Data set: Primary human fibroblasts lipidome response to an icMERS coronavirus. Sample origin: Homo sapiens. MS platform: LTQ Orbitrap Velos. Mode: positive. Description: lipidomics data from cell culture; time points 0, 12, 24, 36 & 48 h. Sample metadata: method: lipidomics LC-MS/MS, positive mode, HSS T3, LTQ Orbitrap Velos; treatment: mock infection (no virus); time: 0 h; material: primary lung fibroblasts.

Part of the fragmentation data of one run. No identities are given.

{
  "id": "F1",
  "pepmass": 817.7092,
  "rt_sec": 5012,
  "mz": [184.0035, 799.9105, 185.0579, 185.9905, 757.6627, 759.7375, 800.9128, 758.6486, 685.9803, 629.6091, 787.3045, 771.7454, 625.5865, 715.6259, 677.6847, 799.1713, 739.7881, 330.9753, 742.7780, 732.1902, 693.7789, 755.4733],
  "intensity": [999, 367, 279, 104, 69, 63, 48, 41, 27, 24, 24, 22, 22, 21, 20, 20, 19, 19, 18, 18, 17, 17]
}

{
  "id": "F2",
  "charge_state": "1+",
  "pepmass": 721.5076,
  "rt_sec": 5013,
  "mz": [704.5511, 703.7202, 703.0781, 661.7205, 184.0966, 676.3962, 663.5815, 705.5887, 623.6113, 547.2432, 580.6393, 567.2513, 699.2321, 539.1715, 678.0494, 401.4890, 658.4770, 185.0864, 384.9467, 638.5079, 318.3187, 636.4916],
  "intensity": [999, 898, 818, 369, 276, 223, 215, 208, 194, 188, 188, 185, 182, 179, 175, 175, 168, 166, 146, 132, 122, 121]
}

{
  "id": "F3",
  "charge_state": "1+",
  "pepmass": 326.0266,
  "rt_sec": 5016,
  "mz": [266.0025, 267.1732, 308.2369, 290.3333, 309.2756, 284.2722, 283.2507, 280.2803, 263.0782, 268.0381, 150.9884, 269.1732, 216.0721, 182.0502, 247.1959, 228.2226, 294.2638, 198.1466, 265.0649, 270.2617, 121.9937, 132.0699],
  "intensity": [999, 533, 362, 103, 85, 71, 62, 59, 58, 42, 39, 34, 30, 29, 29, 29, 29, 25, 24, 23, 21, 19]
}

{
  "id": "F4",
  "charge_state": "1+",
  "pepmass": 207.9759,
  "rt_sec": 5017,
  "mz": [207.9762, 166.0861, 190.1577, 206.2485],
  "intensity": [999, 29, 10, 7]
}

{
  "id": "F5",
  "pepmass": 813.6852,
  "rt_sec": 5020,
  "mz": [183.9974, 795.7546, 754.8305, 755.7576, 796.7863, 753.8001, 728.8075, 557.6940, 729.6981, 630.7759, 559.6404, 512.4866, 779.0806, 805.3194, 184.7780, 785.8793, 700.5249, 739.7875, 769.7096, 667.8611, 750.4153, 756.5250],
  "intensity": [999, 455, 232, 90, 63, 60, 57, 40, 32, 32, 32, 30, 30, 29, 28, 28, 27, 27, 26, 26, 26, 23]
}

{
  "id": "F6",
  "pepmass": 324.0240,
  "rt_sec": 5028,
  "mz": [264.9607, 264.0203, 306.2723, 305.3295, 307.2577, 179.0708, 180.0755, 266.1483, 282.1454, 289.3321, 267.2570, 238.2042, 225.1305, 120.9480, 261.2228, 287.2202, 239.1114, 212.1992, 181.0146, 210.1953, 204.1447, 296.3560],
  "intensity": [999, 942, 675, 370, 300, 263, 155, 146, 130, 124, 118, 102, 81, 79, 78, 74, 64, 62, 61, 59, 56, 56]
}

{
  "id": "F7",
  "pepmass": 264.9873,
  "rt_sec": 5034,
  "mz": [222.9768, 223.9781, 264.9867, 224.9788, 221.9929, 207.0032, 247.9722, 132.1381, 181.0235, 133.1418, 247.2407, 205.9719, 241.9890],
  "intensity": [999, 699, 665, 282, 93, 33, 27, 18, 16, 16, 12, 11, 11]
}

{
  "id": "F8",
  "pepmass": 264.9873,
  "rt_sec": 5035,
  "mz": [247.3025, 132.0396, 133.0671, 223.2472, 181.1609, 207.0360, 134.1409, 205.2156, 136.9667, 153.1660, 123.0160, 127.0842, 178.1334, 169.1117, 220.0834, 209.2248, 178.9171, 237.2675, 149.0370, 221.1144, 230.0348, 219.1107],
  "intensity": [999, 872, 787, 289, 279, 236, 228, 137, 111, 98, 96, 88, 88, 82, 71, 62, 62, 60, 59, 54, 54, 53]
}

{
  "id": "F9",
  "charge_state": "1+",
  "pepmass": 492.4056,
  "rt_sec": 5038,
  "mz": [447.3654, 474.4146, 475.3466, 270.2187, 434.4585, 433.3272, 432.4228, 411.0340, 484.0344, 178.2089, 325.2549, 351.1401, 394.0574, 404.3029, 390.4705, 464.9138, 456.5292, 476.5298, 482.9168, 391.3763, 363.3801, 338.2739],
  "intensity": [999, 888, 675, 446, 300, 240, 225, 169, 167, 161, 114, 91, 83, 82, 76, 75, 73, 70, 69, 69, 64, 63]
}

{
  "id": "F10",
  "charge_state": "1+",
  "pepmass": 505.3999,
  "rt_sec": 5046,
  "mz": [487.5086, 497.1259, 488.4705, 445.4229, 444.7502, 209.1727, 447.2509, 470.5651, 417.5093, 461.4300, 375.4507, 485.9295, 263.1725, 215.1544, 377.3855, 469.4432, 240.2899, 389.1938, 121.0817, 429.4115, 413.1210, 207.1471],
  "intensity": [999, 458, 340, 309, 164, 149, 146, 104, 103, 99, 87, 86, 80, 79, 77, 70, 66, 65, 62, 60, 59, 56]
}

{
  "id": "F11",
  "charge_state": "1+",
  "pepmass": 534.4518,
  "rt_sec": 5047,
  "mz": [516.5923, 517.4579, 474.4949, 475.4022, 476.4034, 490.7073, 498.5916, 449.1861, 309.2838, 458.2642, 370.2458, 513.3851, 353.3449, 446.4704, 269.1452, 499.5162, 447.5338, 466.2677, 400.2970, 433.3565, 438.3946, 526.1841],
  "intensity": [999, 835, 432, 406, 385, 250, 234, 188, 148, 130, 128, 124, 116, 113, 113, 108, 104, 99, 91, 90, 88, 86]
}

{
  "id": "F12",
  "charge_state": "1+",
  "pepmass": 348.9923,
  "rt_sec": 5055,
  "mz": [288.9818, 222.9798, 133.0218, 92.0592, 94.8804, 218.0100, 112.9850, 186.9936, 125.0197, 240.0249, 319.0078],
  "intensity": [999, 457, 442, 386, 372, 366, 353, 353, 344, 333, 317]
}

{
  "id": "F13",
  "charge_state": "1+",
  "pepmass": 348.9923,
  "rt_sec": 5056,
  "mz": [331.2959, 307.2415, 289.1980, 291.2237, 340.3650, 302.1355, 332.1551, 183.9241, 275.3216, 249.2418, 247.1364, 233.1277, 261.2523, 305.3062, 235.1205, 231.2807, 209.0568, 243.1518, 205.0676, 215.2600, 322.8591, 195.1781],
  "intensity": [999, 293, 213, 197, 159, 137, 126, 123, 106, 104, 102, 94, 85, 77, 77, 71, 70, 69, 66, 60, 56, 54]
}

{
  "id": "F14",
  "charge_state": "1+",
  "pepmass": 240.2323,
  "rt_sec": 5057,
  "mz": [181.9265, 181.0668, 180.0893, 222.2672, 223.2249, 86.0778, 100.1223, 179.1794, 196.0708, 183.9790, 212.1115, 182.9878, 205.0942, 140.0616, 199.0897, 185.1381, 198.1452, 207.1469, 164.1991, 186.0179, 169.1415, 99.1240],
  "intensity": [999, 754, 746, 279, 231, 205, 163, 124, 111, 94, 88, 87, 72, 57, 57, 46, 45, 40, 38, 37, 37, 35]
}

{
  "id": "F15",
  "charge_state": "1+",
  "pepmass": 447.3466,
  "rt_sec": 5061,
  "mz": [289.0962, 141.0663, 307.1509, 85.0149, 99.0262, 148.9859, 431.1569, 429.4302, 287.2714, 83.1062, 166.9877, 389.2976],
  "intensity": [999, 729, 330, 226, 175, 48, 35, 28, 24, 17, 12, 12]
}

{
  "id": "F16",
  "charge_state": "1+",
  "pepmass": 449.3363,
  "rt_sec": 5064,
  "mz": [431.4158, 290.1873, 142.1196, 291.1192, 141.0557, 432.4256, 389.2404, 391.2472, 309.2870, 289.1583, 85.0830, 99.0843, 413.3375, 433.1996, 363.2437, 345.3705, 407.3378, 335.3046, 308.3347, 100.0732, 383.4231, 277.0933],
  "intensity": [999, 494, 460, 449, 348, 289, 244, 227, 216, 182, 180, 176, 158, 115, 110, 108, 81, 80, 79, 75, 73, 72]
}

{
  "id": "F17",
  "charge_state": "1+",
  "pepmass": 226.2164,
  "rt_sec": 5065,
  "mz": [166.1459, 208.1540, 167.1551, 86.0514, 209.0600, 180.9374, 141.1389, 184.9796, 155.1106, 180.0944, 184.0697, 191.1310, 192.2170, 168.1855, 123.0235, 140.0796, 154.1378, 113.0593, 182.1054, 152.9935, 165.1541, 190.0963],
  "intensity": [999, 666, 496, 394, 333, 185, 162, 155, 137, 135, 134, 119, 93, 93, 92, 84, 77, 67, 53, 53, 49, 47]
}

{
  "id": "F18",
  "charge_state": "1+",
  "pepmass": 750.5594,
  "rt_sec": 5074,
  "mz": [626.7385, 732.7642, 184.0532, 665.4468, 627.7288, 733.7789, 390.4318, 690.4965, 731.9926, 609.8243, 387.3849, 737.2126, 706.4501, 692.3447, 186.0673, 493.6998, 606.3376, 693.3555, 585.6499, 527.5085, 510.4349, 707.6733],
  "intensity": [999, 578, 472, 360, 263, 254, 244, 223, 209, 198, 167, 157, 155, 123, 122, 115, 110, 106, 101, 101, 95, 95]
}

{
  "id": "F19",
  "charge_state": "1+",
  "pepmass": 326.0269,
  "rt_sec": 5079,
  "mz": [265.9722, 267.0528, 308.3248, 309.3754, 284.1590, 307.3247, 181.0823, 251.2221, 282.1277, 289.3342, 310.9285, 241.0610, 248.1122, 273.2365, 182.1560, 223.2451, 229.1025, 156.1838, 285.3279, 281.3145, 122.9981, 298.3431],
  "intensity": [999, 399, 287, 103, 93, 54, 48, 44, 44, 44, 43, 37, 37, 32, 29, 29, 28, 28, 27, 27, 24, 22]
}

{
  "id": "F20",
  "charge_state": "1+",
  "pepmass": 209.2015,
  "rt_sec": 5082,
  "mz": [191.1813, 149.1145, 151.0677, 121.1540, 167.0930, 192.0673, 168.0268, 190.0634, 165.1196, 153.1840, 139.1169, 173.1001, 122.9979, 165.9648, 150.1064, 137.0505],
  "intensity": [999, 426, 262, 255, 194, 160, 156, 143, 123, 117, 99, 77, 37, 33, 32, 28]
}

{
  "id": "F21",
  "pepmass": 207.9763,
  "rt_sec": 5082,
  "mz": [207.9762, 166.0863, 190.1588, 120.8992, 169.1705, 145.1337, 193.0416],
  "intensity": [999, 17, 11, 8, 8, 8, 7]
}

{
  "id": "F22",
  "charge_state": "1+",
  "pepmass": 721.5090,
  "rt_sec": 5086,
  "mz": [703.7578, 184.0587, 661.4982, 704.7746, 662.9653, 567.0526, 337.0742, 663.6564, 659.4738, 636.3237, 591.2863, 680.0773, 705.6284, 606.9523, 300.3188, 576.5790, 278.2122, 493.2615, 407.4036, 597.1846, 693.7831, 185.0914],
  "intensity": [999, 507, 488, 442, 272, 260, 248, 228, 203, 187, 180, 173, 157, 153, 141, 139, 119, 117, 116, 112, 110, 109]
}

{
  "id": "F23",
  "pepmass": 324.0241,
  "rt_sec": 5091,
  "mz": [264.0360, 264.9918, 306.1942, 307.2265, 179.9749, 279.2697, 305.1859, 266.0298, 179.0330, 263.0441, 282.2515, 235.1984, 277.9673, 288.3122, 268.2855, 287.2676, 178.0600, 297.3114, 280.1764, 181.0271, 224.0242, 136.8317],
  "intensity": [999, 837, 544, 342, 195, 171, 171, 133, 122, 121, 110, 95, 82, 71, 69, 68, 64, 59, 55, 55, 50, 50]
}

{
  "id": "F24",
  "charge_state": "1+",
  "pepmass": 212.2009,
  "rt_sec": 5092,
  "mz": [194.1324, 72.0931, 212.2037, 152.1719, 195.1626, 141.1223, 153.1414, 170.1285, 57.9916, 100.0816, 128.1424, 148.1783, 180.2154, 184.1823, 134.9722, 166.0959, 129.9970, 140.0765, 126.0661, 55.0850, 98.1268, 71.0469],
  "intensity": [999, 905, 729, 564, 472, 260, 221, 160, 127, 126, 123, 121, 91, 77, 75, 53, 40, 39, 39, 37, 31, 28]
}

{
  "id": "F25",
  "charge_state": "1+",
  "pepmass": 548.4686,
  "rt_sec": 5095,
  "mz": [475.4735, 531.4337, 530.4887, 489.5298, 540.0750, 490.4040, 418.3792, 461.4290, 486.5557, 513.4531, 471.3225, 444.4457, 463.3859, 326.7761, 345.3298, 306.2151, 502.5560, 491.4562, 503.7140, 460.2944, 419.4303, 506.4266],
  "intensity": [999, 799, 719, 508, 409, 267, 196, 158, 127, 119, 119, 118, 108, 108, 93, 90, 84, 81, 80, 77, 77, 72]
}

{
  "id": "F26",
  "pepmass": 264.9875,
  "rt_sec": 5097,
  "mz": [222.9770, 223.9782, 264.9869, 224.9790, 221.9931, 247.9718, 207.0034, 132.1383, 133.1424, 205.9735, 207.9747, 181.0233],
  "intensity": [999, 683, 671, 274, 81, 30, 29, 17, 17, 15, 13, 10]
}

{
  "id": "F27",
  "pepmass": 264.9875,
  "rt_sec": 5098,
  "mz": [247.2259, 132.0750, 133.1599, 205.1266, 207.0587, 223.0835, 229.2473, 246.2965, 134.1400, 221.0047, 181.1199, 248.2715, 219.2601, 221.9841, 167.1001, 149.1580, 177.1539, 95.0944, 135.0510, 139.1708, 193.1303, 165.0708],
  "intensity": [999, 875, 819, 177, 163, 137, 130, 125, 92, 82, 78, 70, 68, 68, 67, 61, 59, 57, 54, 52, 52, 52]
}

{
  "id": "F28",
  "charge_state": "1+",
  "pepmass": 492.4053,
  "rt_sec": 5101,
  "mz": [447.4094, 474.4561, 475.3671, 432.3485, 434.2796, 407.2124, 484.4681, 381.2790, 456.3879, 451.3513, 433.3667, 384.4410, 393.2810, 430.3281, 357.0842, 404.3099, 435.2032, 483.4361, 409.3989, 392.3986, 437.2023, 334.1536],
  "intensity": [999, 913, 495, 405, 295, 275, 223, 161, 126, 106, 103, 99, 85, 83, 81, 73, 72, 70, 67, 66, 62, 61]
}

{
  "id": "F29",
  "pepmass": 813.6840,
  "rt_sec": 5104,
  "mz": [184.0028, 795.9296, 755.7792, 753.6585, 754.7064, 728.7690, 796.7999, 794.9199, 737.4617, 793.0074, 711.8907, 768.5523, 805.1334, 687.3217, 325.3248, 661.8466, 441.7284, 769.6774, 659.7626, 630.9966, 557.5174, 739.7776],
  "intensity": [999, 249, 121, 109, 107, 90, 70, 44, 41, 41, 35, 34, 33, 28, 27, 27, 26, 25, 25, 25, 23, 22]
}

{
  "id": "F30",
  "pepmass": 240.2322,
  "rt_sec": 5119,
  "mz": [181.0399, 182.0602, 180.0431, 222.1620, 198.1479, 100.1139, 223.2151, 196.0996, 199.0404, 153.1784, 183.1212, 72.0487, 197.1317, 179.0932, 224.2305, 211.1365, 205.2410, 199.9613, 209.2266, 185.1968, 150.1345, 204.2259],
  "intensity": [999, 614, 537, 441, 211, 187, 120, 100, 88, 74, 60, 53, 52, 47, 46, 36, 36, 29, 29, 25, 24, 23]
}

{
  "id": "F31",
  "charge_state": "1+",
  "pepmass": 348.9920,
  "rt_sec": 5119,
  "mz": [112.0756, 288.9833, 189.0064, 124.0160, 345.7087, 102.8801, 273.7637],
  "intensity": [999, 954, 658, 637, 607, 583, 525]
}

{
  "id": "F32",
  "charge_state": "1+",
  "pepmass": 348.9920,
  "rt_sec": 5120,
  "mz": [331.3388, 307.2704, 289.2519, 321.2318, 195.1428, 313.3348, 133.1140, 291.2455, 287.2574, 305.1663, 306.3164, 281.2695, 155.1989, 308.2158, 163.0999, 265.2651, 303.3107, 246.0317, 223.2113, 229.9856, 218.1760, 251.2094],
  "intensity": [999, 274, 268, 226, 180, 177, 159, 141, 136, 92, 74, 73, 71, 64, 62, 60, 59, 54, 49, 46, 45, 40]
}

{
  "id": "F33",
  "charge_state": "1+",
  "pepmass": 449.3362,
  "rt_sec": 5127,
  "mz": [431.4545, 290.1701, 141.0192, 389.3595, 142.1026, 291.2304, 289.3622, 309.3083, 391.1725, 308.2729, 413.3516, 85.0708, 432.2914, 307.2453, 433.2394, 367.2512, 86.0628, 99.0806, 335.2072, 123.1091, 392.2773, 193.0948],
  "intensity": [999, 659, 391, 336, 327, 223, 210, 200, 190, 190, 187, 145, 130, 102, 93, 93, 66, 65, 64, 63, 61, 60]
}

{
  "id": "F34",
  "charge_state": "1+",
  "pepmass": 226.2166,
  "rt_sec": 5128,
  "mz": [166.0606, 208.1348, 167.1265, 181.0731, 72.0888, 209.1264, 141.1096, 185.0938, 100.0343, 184.1544, 94.0559, 126.1538, 198.2104, 123.1038, 169.1109, 170.1481, 150.1957, 135.1149, 136.1664, 154.1967, 124.9708, 164.0388],
  "intensity": [999, 532, 388, 338, 296, 180, 164, 125, 110, 98, 85, 42, 35, 29, 29, 28, 26, 24, 23, 23, 15, 15]
}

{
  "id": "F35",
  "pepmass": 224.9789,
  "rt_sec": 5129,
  "mz": [224.9790, 166.9575, 179.0271, 138.0006, 183.1127, 196.9659, 162.0008, 164.9226, 105.0336, 197.0374],
  "intensity": [999, 102, 42, 29, 18, 13, 11, 9, 8, 7]
}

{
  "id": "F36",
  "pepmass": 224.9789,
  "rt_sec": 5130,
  "mz": [179.0310, 207.1331, 183.1913, 164.9426, 197.0374, 183.9590, 168.1288, 208.2045, 167.0270, 137.0508, 189.2095, 123.0397, 193.1536, 154.0010, 161.1649, 156.1773, 151.1916, 209.0497, 165.9594, 109.1494, 181.1673, 113.1363],
  "intensity": [999, 986, 394, 320, 271, 216, 152, 143, 132, 129, 129, 111, 91, 91, 85, 84, 73, 71, 65, 54, 54, 52]
}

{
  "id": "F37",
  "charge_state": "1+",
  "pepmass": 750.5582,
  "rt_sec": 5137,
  "mz": [626.6905, 732.6676, 733.7775, 184.0759, 390.4407, 364.2999, 690.5255, 692.5920, 185.0214, 665.4676, 718.6354, 366.1545, 679.6791, 721.0323, 496.2619, 704.6431, 708.5150, 340.3607, 741.5419, 510.3522, 455.3448, 608.0386],
  "intensity": [999, 487, 346, 317, 304, 263, 262, 255, 222, 208, 169, 158, 149, 139, 133, 118, 109, 109, 108, 106, 106, 105]
}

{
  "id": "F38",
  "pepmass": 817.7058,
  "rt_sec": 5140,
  "mz": [184.0109, 799.8503, 185.0966, 757.8859, 686.5769, 758.8874, 186.0289, 575.5215, 736.0094, 757.2344, 692.5992, 781.7686, 371.1820, 647.4907, 635.6376, 658.9996, 759.9150, 800.8735, 729.1792, 729.7840, 609.3588, 732.5298],
  "intensity": [999, 423, 289, 111, 73, 62, 62, 36, 30, 24, 23, 23, 22, 22, 21, 21, 19, 19, 18, 17, 16, 16]
}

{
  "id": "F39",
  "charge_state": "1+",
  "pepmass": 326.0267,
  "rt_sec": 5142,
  "mz": [265.9922, 267.0053, 308.2604, 309.2666, 307.2720, 265.1866, 267.9507, 251.2085, 283.1244, 244.1960, 97.0825, 290.2573, 289.3210, 252.1401, 298.3616, 181.0296, 269.1554, 241.2078, 137.0888, 237.2848, 280.2947, 206.0350],
  "intensity": [999, 494, 453, 194, 137, 113, 61, 58, 56, 44, 42, 35, 32, 28, 27, 27, 25, 24, 22, 22, 21, 21]
}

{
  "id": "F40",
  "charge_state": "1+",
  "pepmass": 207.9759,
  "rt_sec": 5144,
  "mz": [207.9761, 166.0860, 190.1597, 166.1598, 190.1220, 132.0135, 180.1028, 114.9265],
  "intensity": [999, 33, 21, 16, 12, 9, 9, 8]
}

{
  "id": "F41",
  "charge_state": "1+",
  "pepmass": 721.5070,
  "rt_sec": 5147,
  "mz": [703.7345, 661.5143, 663.2723, 704.7015, 678.7128, 636.1425, 184.0768, 606.6918, 643.5388, 705.6434, 703.0309, 437.4717, 615.4866, 561.7339, 580.7396, 639.6827, 597.5524, 448.9250, 633.6546, 331.2176, 607.8615, 497.7545],
  "intensity": [999, 477, 332, 320, 253, 236, 224, 201, 177, 175, 155, 144, 143, 140, 138, 119, 116, 114, 105, 99, 97, 91]
}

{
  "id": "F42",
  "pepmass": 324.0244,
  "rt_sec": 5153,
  "mz": [264.9873, 264.0032, 222.9768, 179.0267],
  "intensity": [999, 435, 194, 19]
}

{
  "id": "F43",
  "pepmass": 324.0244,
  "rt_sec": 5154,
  "mz": [264.9759, 264.0496, 306.3560, 266.0952, 280.1602, 305.2391, 180.0107, 179.0952, 278.1684, 170.0900, 263.2931, 177.1075, 261.1322, 307.2657, 282.3138, 289.2195, 267.1453, 251.2367, 288.1703, 191.1369, 123.1275, 249.1823],
  "intensity": [999, 890, 650, 340, 256, 235, 189, 141, 124, 119, 115, 113, 110, 105, 84, 75, 72, 69, 67, 66, 59, 59]
}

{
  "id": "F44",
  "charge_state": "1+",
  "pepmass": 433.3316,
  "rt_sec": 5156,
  "mz": [275.0987, 415.3886, 320.8839, 141.0979, 289.1510, 127.0488, 322.8722, 416.3425, 85.0710, 293.1397, 373.0632, 375.1795, 376.2193, 387.3489, 149.0376, 397.2861, 307.2074, 210.9839, 425.1780, 99.0631, 179.1097, 321.9725],
  "intensity": [999, 789, 720, 679, 636, 618, 461, 458, 349, 249, 208, 177, 157, 117, 112, 110, 103, 93, 92, 92, 83, 82]
}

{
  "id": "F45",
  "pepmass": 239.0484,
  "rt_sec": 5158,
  "mz": [179.0338, 221.2063, 133.0099, 197.1449, 181.2304, 203.1986, 196.0516, 178.1962, 177.2206, 222.1937, 180.1322, 193.1913, 199.2325, 165.0873, 211.1953, 195.0047, 151.1961, 143.0261, 125.1579, 123.1394, 109.0798, 149.0237],
  "intensity": [999, 404, 250, 239, 146, 116, 78, 77, 75, 68, 53, 48, 45, 38, 36, 34, 33, 24, 20, 19, 18, 14]
}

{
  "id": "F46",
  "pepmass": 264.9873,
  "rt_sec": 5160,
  "mz": [222.9769, 264.9868, 223.9781, 224.9789, 221.9928, 207.0032, 247.9718, 133.1416, 207.9759, 132.1388, 205.9728],
  "intensity": [999, 713, 671, 271, 71, 25, 23, 15, 13, 13, 12]
}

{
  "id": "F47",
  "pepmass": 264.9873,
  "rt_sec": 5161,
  "mz": [247.1904, 132.0544, 133.0711, 205.0852, 134.0874, 181.0100, 207.1266, 223.2154, 246.2730, 248.1392, 177.1810, 194.1269, 237.1656, 219.1575, 183.1670, 149.0924, 221.1847, 137.0757, 209.0956, 163.1381, 189.1743, 123.0886],
  "intensity": [999, 961, 849, 367, 355, 337, 258, 247, 234, 165, 126, 107, 105, 105, 87, 85, 85, 75, 72, 71, 67, 60]
}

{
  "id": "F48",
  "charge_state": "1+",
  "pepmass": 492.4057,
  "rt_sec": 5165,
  "mz": [474.5337, 447.4092, 270.2172, 475.5070, 434.4259, 473.9043, 432.4635, 407.0776, 449.2688, 433.3750, 405.2730, 329.3597, 332.2315, 325.3788, 435.3122, 349.2733, 484.3034, 408.3548, 452.1870, 419.0201, 323.2238, 456.3884],
  "intensity": [999, 676, 585, 342, 305, 292, 282, 173, 169, 161, 152, 125, 121, 121, 119, 118, 116, 109, 93, 87, 87, 79]
}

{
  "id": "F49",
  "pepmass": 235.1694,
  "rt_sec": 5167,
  "mz": [118.0393, 217.2174, 179.1637, 193.0042, 191.0428, 189.1284, 151.1073, 176.1487, 118.9755, 191.9686, 132.1766, 194.1471, 109.1443, 218.0554, 175.0462, 201.1111, 174.0624],
  "intensity": [999, 223, 127, 108, 37, 36, 33, 23, 21, 20, 19, 19, 17, 15, 15, 15, 10]
}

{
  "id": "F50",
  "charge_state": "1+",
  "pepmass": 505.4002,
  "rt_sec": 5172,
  "mz": [487.5471, 447.4302, 445.4177, 496.3427, 488.5080, 446.4210, 497.3035, 473.9017, 421.3863, 267.0298, 443.3368, 464.5390, 377.4562, 477.6506, 175.2009, 343.1357, 385.3807, 411.3054, 420.0526, 419.3449, 369.1140, 388.1249],
  "intensity": [999, 690, 307, 196, 184, 164, 163, 119, 106, 95, 90, 84, 79, 79, 79, 78, 76, 70, 69, 69, 66, 66]
}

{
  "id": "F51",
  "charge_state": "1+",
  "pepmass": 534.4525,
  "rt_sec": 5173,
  "mz": [516.5631, 517.5085, 476.3954, 447.4428, 449.2326, 488.8627, 348.9350, 439.5019, 498.7378, 460.3674, 490.8860, 505.8703, 475.5314, 456.3055, 471.2257, 450.2986, 269.2090, 371.0460, 253.1854, 281.2711, 457.5287, 446.4685],
  "intensity": [999, 719, 299, 188, 138, 134, 109, 108, 98, 96, 91, 85, 83, 80, 73, 71, 69, 66, 64, 62, 60, 60]
}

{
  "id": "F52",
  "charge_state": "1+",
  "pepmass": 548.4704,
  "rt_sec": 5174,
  "mz": [531.4556, 475.5312, 530.4692, 489.3653, 471.3636, 490.3316, 540.5226, 539.8757, 305.1356, 474.8932, 488.3630, 418.3922, 462.7790, 491.4206, 422.0696, 306.1938, 405.3042, 510.0430, 532.3727, 285.0161, 419.4225, 463.5624],
  "intensity": [999, 759, 610, 424, 287, 251, 209, 195, 184, 157, 142, 130, 115, 111, 109, 105, 99, 94, 89, 89, 82, 78]
}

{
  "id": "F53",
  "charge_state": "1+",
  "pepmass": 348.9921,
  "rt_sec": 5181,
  "mz": [331.3153, 291.1449, 305.3234, 289.1292, 249.2325, 279.0889, 313.2938, 223.1308, 320.2887, 332.2400, 307.8937, 264.0485, 273.1437, 304.1931, 133.1263, 148.9772, 222.0311, 276.3214, 340.8325, 195.0624, 136.1006, 303.3411],
  "intensity": [999, 220, 189, 178, 155, 126, 103, 99, 93, 79, 73, 73, 71, 70, 64, 64, 63, 57, 56, 53, 52, 50]
}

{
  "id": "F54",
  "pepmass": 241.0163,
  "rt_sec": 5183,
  "mz": [180.9895, 181.9144, 223.1299, 182.9508, 199.1602, 224.1353, 136.9812, 195.2420, 180.2209, 153.0611, 121.0946, 169.1656, 196.2363, 119.0302, 157.1977, 155.1487, 200.0524, 127.0690, 125.0502, 69.0828, 109.1491, 152.1417],
  "intensity": [999, 752, 582, 89, 85, 58, 55, 53, 47, 46, 46, 43, 41, 35, 33, 32, 27, 24, 24, 24, 23, 22]
}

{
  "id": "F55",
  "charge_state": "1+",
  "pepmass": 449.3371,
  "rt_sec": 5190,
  "mz": [431.3958, 389.2234, 142.0790, 291.1891, 141.0295, 290.2468, 391.2987, 432.2397, 433.1467, 308.2735, 289.1441, 407.0407, 390.1544, 85.0493, 413.3893, 99.0240, 309.2150, 387.4030, 143.0756, 319.3379, 193.1088, 209.1723],
  "intensity": [999, 494, 460, 433, 431, 346, 218, 178, 168, 160, 140, 119, 118, 103, 94, 86, 81, 67, 62, 56, 54, 53]
}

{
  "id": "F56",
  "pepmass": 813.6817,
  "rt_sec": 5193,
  "mz": [184.0073, 795.9513, 754.7851, 796.7478, 753.3682, 728.5876, 755.6077, 558.8099, 559.7203, 767.7657, 585.4824, 727.5153, 607.7097, 777.8422, 778.9535, 652.2459, 713.7252, 742.6877, 729.5720, 531.6065, 470.5613, 736.7133],
  "intensity": [999, 266, 129, 123, 104, 78, 66, 52, 49, 43, 31, 29, 28, 27, 24, 22, 21, 21, 20, 20, 19, 18]
}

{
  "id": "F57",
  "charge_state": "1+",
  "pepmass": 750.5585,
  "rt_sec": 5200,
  "mz": [626.6302, 732.8226, 184.1147, 390.4310, 465.2040, 733.6297, 690.6105, 665.4417, 742.7539, 578.8789, 720.1428, 692.6685, 663.6462, 741.8272, 479.5648, 186.0110, 627.6743, 693.8643, 431.4659, 403.2653, 361.3181, 448.3127],
  "intensity": [999, 759, 543, 423, 259, 234, 228, 208, 185, 178, 176, 174, 172, 158, 145, 129, 122, 119, 118, 111, 103, 95]
}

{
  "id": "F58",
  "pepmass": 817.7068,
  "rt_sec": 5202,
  "mz": [183.9900, 799.8522, 185.0032, 800.6860, 757.6245, 680.5848, 759.6244, 186.0304, 781.7438, 571.5854, 716.6898, 343.2493, 740.9895, 562.5107, 660.8432, 682.7245, 637.6112, 694.0686, 758.5851, 750.2982, 694.7845, 687.4319],
  "intensity": [999, 329, 133, 81, 74, 59, 58, 49, 49, 47, 34, 30, 30, 27, 27, 27, 26, 24, 24, 24, 23, 23]
}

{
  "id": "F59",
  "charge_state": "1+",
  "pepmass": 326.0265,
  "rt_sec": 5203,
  "mz": [266.9893, 266.0054, 224.9788, 223.9781, 222.9939, 248.9742, 284.9998, 284.0154, 265.0042],
  "intensity": [999, 417, 351, 48, 34, 15, 11, 11, 10]
}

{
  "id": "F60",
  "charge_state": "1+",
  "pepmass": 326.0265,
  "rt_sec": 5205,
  "mz": [266.0242, 266.9951, 308.3405, 307.2450, 309.3278, 268.0495, 291.2937, 207.1537, 181.8445, 284.1605, 248.1873, 281.2803, 180.1682, 285.0037, 290.3411, 181.0560, 139.8457, 107.9855, 289.3608, 88.0274, 164.0586, 229.9393],
  "intensity": [999, 444, 289, 229, 150, 119, 90, 60, 50, 43, 41, 36, 35, 31, 31, 30, 29, 29, 28, 28, 26, 25]
}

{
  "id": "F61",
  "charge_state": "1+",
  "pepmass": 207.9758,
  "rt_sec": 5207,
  "mz": [207.9761, 166.0863, 190.1228, 190.1588, 144.9455],
  "intensity": [999, 26, 16, 13, 9]
}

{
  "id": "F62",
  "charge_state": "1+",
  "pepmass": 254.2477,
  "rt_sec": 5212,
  "mz": [236.1984, 194.1956, 100.1090, 237.1626, 212.1665, 195.1943, 137.1044, 196.1254, 164.0681, 211.0429, 209.1138, 150.9304, 110.1108, 169.1264, 213.1703, 165.2128, 179.1317, 219.2075, 238.0882, 208.1176, 226.1147, 198.0784],
  "intensity": [999, 410, 377, 305, 207, 174, 154, 126, 107, 104, 95, 88, 86, 81, 65, 65, 60, 57, 54, 53, 53, 48]
}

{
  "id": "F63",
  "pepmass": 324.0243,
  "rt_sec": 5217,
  "mz": [263.9905, 306.2756, 265.0110, 305.3208, 266.0821, 282.1684, 179.0979, 281.2159, 180.0806, 307.2442, 268.1912, 288.1968, 250.2054, 289.3570, 267.1805, 235.0841, 178.0964, 221.0641, 251.2292, 169.1360, 280.1452, 163.0464],
  "intensity": [999, 681, 563, 244, 215, 123, 119, 109, 106, 101, 93, 70, 69, 68, 64, 63, 51, 49, 48, 48, 46, 42]
}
